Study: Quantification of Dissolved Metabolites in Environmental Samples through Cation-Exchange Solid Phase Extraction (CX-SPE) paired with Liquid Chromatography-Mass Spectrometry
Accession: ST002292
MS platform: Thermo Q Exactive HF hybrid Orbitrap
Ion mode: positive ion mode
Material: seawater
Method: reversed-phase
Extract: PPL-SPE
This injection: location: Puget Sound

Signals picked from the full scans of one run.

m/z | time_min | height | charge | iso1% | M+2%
196.016 | 0.98 | 1.6e5 | - | - | -
316.114 | 0.98 | 1.2e5 | - | - | -
153.066 | 0.98 | 9.5e4 | - | - | -
267.145 | 0.98 | 9.3e4 | - | - | -
172.061 | 0.98 | 7.9e4 | - | - | -
320.182 | 0.98 | 7.2e4 | - | - | -
176.092 | 0.98 | 7.2e4 | - | - | -
323.088 | 0.98 | 6.8e4 | - | - | -
136.076 | 0.98 | 3.6e5 | - | - | -
165.055 | 0.98 | 2.3e5 | - | - | -
126.128 | 0.98 | 1.3e5 | - | - | -
175.097 | 0.98 | 1.2e5 | - | - | -
94.046 | 0.98 | 1.1e5 | - | - | -
268.155 | 0.98 | 8.8e4 | - | - | -
153.033 | 0.98 | 8.7e4 | - | - | -
395.109 | 0.98 | 7.1e4 | - | - | -
185.165 | 0.99 | 4.7e5 | - | - | -
174.149 | 0.99 | 3.2e5 | - | - | -
145.097 | 0.99 | 1.5e5 | - | - | -
154.086 | 0.99 | 1.3e5 | - | - | -
143.070 | 0.99 | 1.2e5 | - | - | -
360.093 | 0.99 | 7.9e4 | - | - | -
240.087 | 0.99 | 7.8e4 | - | - | -
168.138 | 0.99 | 7.4e4 | - | - | -
166.072 | 0.99 | 2.8e5 | - | - | -
196.083 | 0.99 | 1.3e5 | - | - | -
291.155 | 0.99 | 1.2e5 | - | - | -
306.119 | 0.99 | 8.9e4 | - | - | -
149.060 | 0.99 | 7.8e4 | - | - | -
174.124 | 1.00 | 4.6e5 | - | - | -
237.087 | 1.00 | 2.8e5 | - | - | -
245.161 | 1.00 | 1.1e5 | - | - | -
240.160 | 1.00 | 8.8e4 | - | - | -
200.165 | 1.00 | 2.1e5 | - | - | -
166.050 | 1.00 | 1.6e5 | - | - | -
218.139 | 1.00 | 1.0e5 | - | - | -
396.141 | 1.00 | 7.3e4 | - | - | -
218.975 | 1.01 | 2.2e5 | - | - | -
242.103 | 1.01 | 2.2e5 | - | - | -
195.077 | 1.01 | 1.7e5 | - | - | -
